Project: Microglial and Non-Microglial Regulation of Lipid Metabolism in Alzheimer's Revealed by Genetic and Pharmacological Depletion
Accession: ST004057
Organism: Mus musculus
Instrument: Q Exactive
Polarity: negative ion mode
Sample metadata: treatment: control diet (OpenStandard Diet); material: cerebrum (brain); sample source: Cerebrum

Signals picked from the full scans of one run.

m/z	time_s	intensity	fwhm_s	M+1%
578.272	41	3.8e5	2	-
659.944	41	3.1e5	3	-
725.935	41	3.0e5	3	18
952.833	41	2.9e5	6	18
742.936	41	2.7e5	2	-
576.951	41	2.3e5	2	-
920.843	41	2.3e5	6	-
811.529	41	2.2e5	10	-
625.942	41	2.1e5	3	58
825.929	41	2.1e5	2	-
727.372	41	2.0e5	10	25
709.941	41	2.0e5	3	-
886.841	41	1.8e5	6	19
619.413	41	1.7e5	2	-
857.465	41	1.6e5	10	-
858.924	41	1.5e5	2	35
758.930	41	1.4e5	2	-
617.945	41	1.4e5	3	-
925.922	41	1.4e5	2	38
608.283	41	1.4e5	2	-
567.948	41	1.3e5	3	-
560.452	41	1.2e5	3	-
667.942	41	1.2e5	6	-
717.938	41	1.2e5	3	-
975.918	41	1.1e5	2	-
881.515	41	1.0e5	10	-
593.448	41	1.0e5	4	-
992.920	41	9.7e4	2	-
693.444	41	9.7e4	2	-
941.802	41	9.4e4	6	-
809.934	41	9.3e4	2	-
776.434	41	8.9e4	3	-
700.937	41	8.5e4	3	-
793.434	41	8.2e4	2	-
684.942	41	7.9e4	2	-
941.917	41	7.7e4	3	90
991.913	41	7.7e4	3	-
600.254	41	7.4e4	2	-
749.492	41	7.4e4	7	-
676.440	41	7.3e4	4	-
574.313	41	7.3e4	2	-
850.927	41	7.2e4	3	-
592.946	42	5.2e5	3	7
675.939	42	2.4e5	3	-
892.926	42	1.7e5	3	-
759.937	42	1.4e5	3	-
643.445	42	1.4e5	3	-
634.946	42	1.3e5	2	-
610.449	42	1.2e5	3	-
660.446	42	1.1e5	4	-
743.439	42	1.0e5	3	-
767.935	42	8.1e4	3	-
876.427	42	7.8e4	3	-
567.948	49	1.2e5	4	-
619.413	49	8.0e4	4	70
885.546	59	1.3e6	3	-
559.951	59	7.1e5	2	4
693.468	59	5.7e5	3	-
789.545	59	4.0e5	3	12
888.620	59	3.5e5	3	58
778.511	59	3.5e5	3	-
786.526	59	3.4e5	2	43
810.526	59	2.6e5	3	-
838.556	59	2.2e5	2	47
808.928	59	1.9e5	2	-
908.921	59	1.7e5	2	-
794.544	59	1.6e5	3	-
617.945	59	1.6e5	2	40
593.448	59	1.5e5	2	-
858.518	59	1.5e5	3	33
560.452	59	1.5e5	2	-
591.400	59	1.4e5	2	-
643.445	59	1.4e5	2	-
717.938	59	1.3e5	2	-
744.479	59	1.1e5	2	-
673.478	59	1.1e5	3	-
848.541	59	1.0e5	3	-
760.510	59	1.0e5	3	48
700.937	59	1.0e5	2	-
650.940	59	1.0e5	2	-
909.546	59	9.9e4	2	41
660.446	59	9.5e4	2	-
800.930	59	8.8e4	2	-
676.440	59	8.6e4	2	-
750.934	59	8.4e4	2	48
619.413	59	8.3e4	2	89
608.283	59	8.2e4	2	-
580.269	59	8.2e4	2	-
726.941	59	8.1e4	2	-
876.427	59	8.0e4	3	-
817.931	59	7.7e4	2	-
859.426	59	7.5e4	2	110
834.525	66	3.0e6	4	56
885.546	66	1.4e6	4	54
786.526	66	3.2e5	3	45
883.530	66	3.1e5	4	49
857.514	66	3.1e5	4	53
686.473	66	2.6e5	4	-
578.272	66	2.1e5	7	33
838.556	66	2.1e5	3	52
760.510	66	1.2e5	3	41
673.478	66	1.2e5	3	36
882.525	66	1.1e5	4	-
619.413	66	1.1e5	3	79
848.540	66	1.0e5	3	64
857.464	66	9.2e4	3	44
832.510	66	8.9e4	3	79
909.546	66	8.9e4	3	80
678.432	66	2.8e6	4	37
788.541	66	8.7e5	4	50
693.468	66	6.9e5	4	35
778.511	66	4.0e5	4	45
888.620	66	4.0e5	4	55
810.525	66	2.9e5	4	49
591.400	66	1.5e5	4	27
747.515	66	1.5e5	4	36
727.372	66	1.4e5	6	20
744.479	66	1.2e5	4	38
701.509	66	9.7e4	4	33
878.494	66	9.3e4	3	42
739.379	66	7.7e4	4	-
816.573	66	7.6e4	4	-
560.452	68	3.3e5	5	-
676.944	68	2.6e5	4	-
826.430	68	2.2e5	4	-
817.931	68	1.3e5	4	-
551.953	68	1.0e5	5	-
728.902	68	7.7e4	2	-
659.944	69	1.0e6	4	-
709.940	69	6.8e5	4	-
759.937	69	5.1e5	3	-
808.928	69	5.0e5	3	-
908.921	69	5.0e5	3	-
610.449	69	3.3e5	5	-
776.434	69	2.6e5	4	-
793.434	69	2.5e5	4	-
891.919	69	2.3e5	3	-
626.443	69	2.1e5	4	-
859.930	69	2.1e5	4	-
577.453	69	1.9e5	4	-
841.922	69	1.8e5	3	-
684.942	69	1.8e5	5	-
658.937	69	1.7e5	3	-
850.927	69	1.6e5	4	-
760.439	69	1.5e5	4	-
759.432	69	1.2e5	4	-
741.941	69	1.1e5	2	-
974.913	69	1.1e5	4	-
943.424	69	1.1e5	4	-
576.446	69	1.0e5	6	-
784.935	69	9.3e4	3	-
733.932	69	8.3e4	5	-
922.918	69	7.7e4	2	-
595.913	69	7.5e4	4	-
593.950	69	7.4e4	5	-
961.884	72	9.2e4	7	-
739.379	72	8.0e4	7	-
559.951	72	1.9e6	5	4
592.946	72	1.8e6	5	6
609.947	72	1.7e6	5	-
642.943	72	1.7e6	5	6
986.834	72	1.6e6	8	18
692.940	72	1.4e6	5	-
659.944	72	1.3e6	5	-
742.937	72	1.2e6	5	7
725.935	72	1.1e6	5	-
775.932	72	1.1e6	5	17
675.939	72	1.1e6	5	37
709.940	72	9.8e5	5	5
825.929	72	9.5e5	6	16
792.933	72	9.3e5	5	-
625.942	72	8.7e5	5	62
572.306	72	8.3e5	7	-
576.951	72	8.1e5	5	4
875.925	72	8.0e5	6	14
858.924	72	6.5e5	5	-
808.928	72	6.5e5	6	71
908.921	72	6.3e5	6	30
925.922	72	6.1e5	6	-
759.937	72	6.1e5	5	-
575.945	72	5.6e5	5	-
892.926	72	5.5e5	5	11
758.931	72	5.5e5	6	-
789.545	72	5.4e5	6	-
958.918	72	5.4e5	6	33
693.442	72	5.0e5	5	-
643.445	72	5.0e5	5	-
593.448	72	4.8e5	5	-
975.918	72	4.5e5	7	18
560.452	72	4.4e5	5	-
617.945	72	4.4e5	6	7
952.833	72	4.4e5	7	-
610.449	72	4.3e5	5	-
567.948	72	4.3e5	5	6
584.949	72	4.2e5	6	-
634.946	72	4.1e5	4	-
667.942	72	4.1e5	5	6
708.934	72	4.0e5	5	67
941.917	72	3.8e5	6	94
580.961	72	3.7e5	5	14
